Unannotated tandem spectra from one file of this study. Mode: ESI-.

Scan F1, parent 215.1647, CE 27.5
Main peaks (>15%): 215.165 | Other peaks (<15%): 169.159 197.153 213.149 144.008

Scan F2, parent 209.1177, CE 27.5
Main peaks (>15%): 59.012 121.028 209.118

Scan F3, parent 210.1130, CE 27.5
Main peaks (>15%): 110.060 80.049 96.044 | Other peaks (<15%): 210.117 183.138 111.063

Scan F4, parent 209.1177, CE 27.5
Main peaks (>15%): 209.118 121.028 59.013 164.940 | Other peaks (<15%): 149.060 124.039 122.032

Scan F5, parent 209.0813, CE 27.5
Main peaks (>15%): 59.012 149.060 209.081 121.028 | Other peaks (<15%): 147.081 106.041 150.063

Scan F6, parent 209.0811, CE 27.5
Main peaks (>15%): 59.012 149.060 121.028 209.081 | Other peaks (<15%): 164.940 147.080 106.041 150.063

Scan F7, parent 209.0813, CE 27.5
Main peaks (>15%): 59.012 149.060 121.028 209.081 | Other peaks (<15%): 147.081 106.041 150.063

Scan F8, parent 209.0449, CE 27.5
Main peaks (>15%): 125.023 | Other peaks (<15%): 57.033 83.013 121.028 209.045 126.027

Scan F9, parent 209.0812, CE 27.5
Main peaks (>15%): 59.013 149.060 209.081 121.028 | Other peaks (<15%): 147.081 150.063

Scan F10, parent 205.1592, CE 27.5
Main peaks (>15%): 205.159 | Other peaks (<15%): 189.128

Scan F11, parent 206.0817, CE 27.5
Main peaks (>15%): 164.071 58.028 147.044 206.082 | Other peaks (<15%): 70.028 165.074 72.008 91.054

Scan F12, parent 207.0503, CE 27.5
Main peaks (>15%): 149.045 89.023 117.018 59.012 | Other peaks (<15%): 71.012 131.034 73.028 207.051 130.987 134.970 72.992 87.007

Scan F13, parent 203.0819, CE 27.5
Main peaks (>15%): 116.049 203.082 74.023 142.065 72.008 | Other peaks (<15%): 159.092 69.990 117.053 59.012 186.055

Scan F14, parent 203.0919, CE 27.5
Main peaks (>15%): 59.012 | Other peaks (<15%): 69.941 99.080

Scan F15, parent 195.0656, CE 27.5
Main peaks (>15%): 180.042 195.066 179.034 | Other peaks (<15%): 98.024 160.841 122.024 94.029 153.055 152.917 181.045 123.044 138.031 138.055

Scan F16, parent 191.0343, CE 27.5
Main peaks (>15%): 191.034 | Other peaks (<15%): 147.044 149.023 63.023 81.033 107.013 105.033 65.002 119.049 123.044 83.013 103.054 79.054 85.028 121.028

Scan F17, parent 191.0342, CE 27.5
Main peaks (>15%): 121.028 | Other peaks (<15%): 111.008 191.035 85.028 147.044 87.007 122.032

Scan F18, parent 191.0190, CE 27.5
Main peaks (>15%): 111.008 87.007 85.028 | Other peaks (<15%): 191.020 57.033 93.033 129.018 59.012 127.039

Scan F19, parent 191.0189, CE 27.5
Main peaks (>15%): 111.008 85.028 87.007 | Other peaks (<15%): 191.019 93.033 57.033 129.018 59.013 127.039

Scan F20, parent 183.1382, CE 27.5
Main peaks (>15%): 183.138 | Other peaks (<15%): 70.969

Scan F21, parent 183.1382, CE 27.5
Main peaks (>15%): 183.138 | Other peaks (<15%): 157.051 156.056 168.005 111.007 124.015 59.012

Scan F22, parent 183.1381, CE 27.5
Main peaks (>15%): 183.138 | Other peaks (<15%): 156.055 157.050 65.013 168.005 130.040 143.048 98.024 140.011 142.040 144.043 112.040 156.044 59.013 89.014 115.029 124.016 57.033 71.012 82.029 131.035 139.076

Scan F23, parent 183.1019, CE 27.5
Main peaks (>15%): 139.112 | Other peaks (<15%): 97.065 85.065 183.102 140.115 83.049 123.080

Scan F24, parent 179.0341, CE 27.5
Main peaks (>15%): 135.044 87.007 | Other peaks (<15%): 161.045 179.034 71.013 134.036 99.008 136.048 85.028 117.018 59.012

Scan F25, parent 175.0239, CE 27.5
Main peaks (>15%): 83.013 157.013 175.024 127.003 87.007 | Other peaks (<15%): 57.033 99.008 71.013 115.003 72.992 59.012 85.028 129.018 73.028 75.007

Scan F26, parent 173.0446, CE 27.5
Main peaks (>15%): 173.045 93.033 67.018 | Other peaks (<15%): 111.044 71.013 69.033 59.013 83.049 94.036

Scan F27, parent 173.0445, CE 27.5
Main peaks (>15%): 93.033 173.045 67.018 | Other peaks (<15%): 111.044 71.013 83.049 59.012 146.035 73.028 69.033 65.013

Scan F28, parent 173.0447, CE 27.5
Main peaks (>15%): 93.033 173.045 67.018 | Other peaks (<15%): 111.044 71.012 59.013 69.033 94.037 83.049

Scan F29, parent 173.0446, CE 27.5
Main peaks (>15%): 93.033 173.045 67.018 111.044 | Other peaks (<15%): 71.013 137.023 73.028 59.013 83.049 69.033 94.037 81.033 155.034

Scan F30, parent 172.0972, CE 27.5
Main peaks (>15%): 130.086 93.033 | Other peaks (<15%): 67.018 172.096 111.044 71.013 146.035 65.013 73.028 145.051 131.090

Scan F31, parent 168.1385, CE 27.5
Main peaks (>15%): 58.028 125.023 | Other peaks (<15%): 168.138

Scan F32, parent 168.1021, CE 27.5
Main peaks (>15%): 140.107 168.102 55.018 72.044 125.024 71.012 | Other peaks (<15%): 97.028 83.012 69.033 82.029 142.122 141.019 125.096 125.995 153.017 142.040 125.060 141.110 125.033 70.029 138.091 124.039 126.029 111.032 65.013 110.023 85.028 98.024 96.008

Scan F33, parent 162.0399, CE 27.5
Main peaks (>15%): 144.029 | Other peaks (<15%): 99.008 72.008 100.039 116.034 162.040 145.033

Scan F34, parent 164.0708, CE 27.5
Main peaks (>15%): 147.044 72.008 164.071 | Other peaks (<15%): 148.048

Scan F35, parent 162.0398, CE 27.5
Main peaks (>15%): 144.029 | Other peaks (<15%): 99.008 100.039 72.008 162.040 116.034 145.033

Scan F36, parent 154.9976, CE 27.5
Main peaks (>15%): 55.018 154.998 83.013 127.003 71.012 | Other peaks (<15%): 93.033 111.008 140.011

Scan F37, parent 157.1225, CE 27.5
Main peaks (>15%): 157.122 | Other peaks (<15%): 59.012 96.959 75.007 127.003 99.008 115.002 112.921 84.992 130.040 58.028 71.012 83.049 95.049 113.060 116.071 68.997 85.028 87.008 113.096 83.013 114.988 61.987 69.033 111.080 139.075 57.033 65.013 97.065 98.955 86.023 72.008 72.992 85.065 89.013 114.933

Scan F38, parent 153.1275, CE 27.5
Main peaks (>15%): 153.128 109.028 97.065 | Other peaks (<15%): 99.080 137.995 110.032 108.021 110.000 71.049

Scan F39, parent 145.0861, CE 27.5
Main peaks (>15%): 99.080 145.086 | Other peaks (<15%): 100.084

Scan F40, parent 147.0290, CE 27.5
Main peaks (>15%): 59.012 103.058 71.012 75.007 72.992 85.028 120.066

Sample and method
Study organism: Hemerocallis fulva
Acquired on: Q Exactive
Dataset: Reference metabolome of Hemerocallis fulva, several tissues, redundant spectra removed
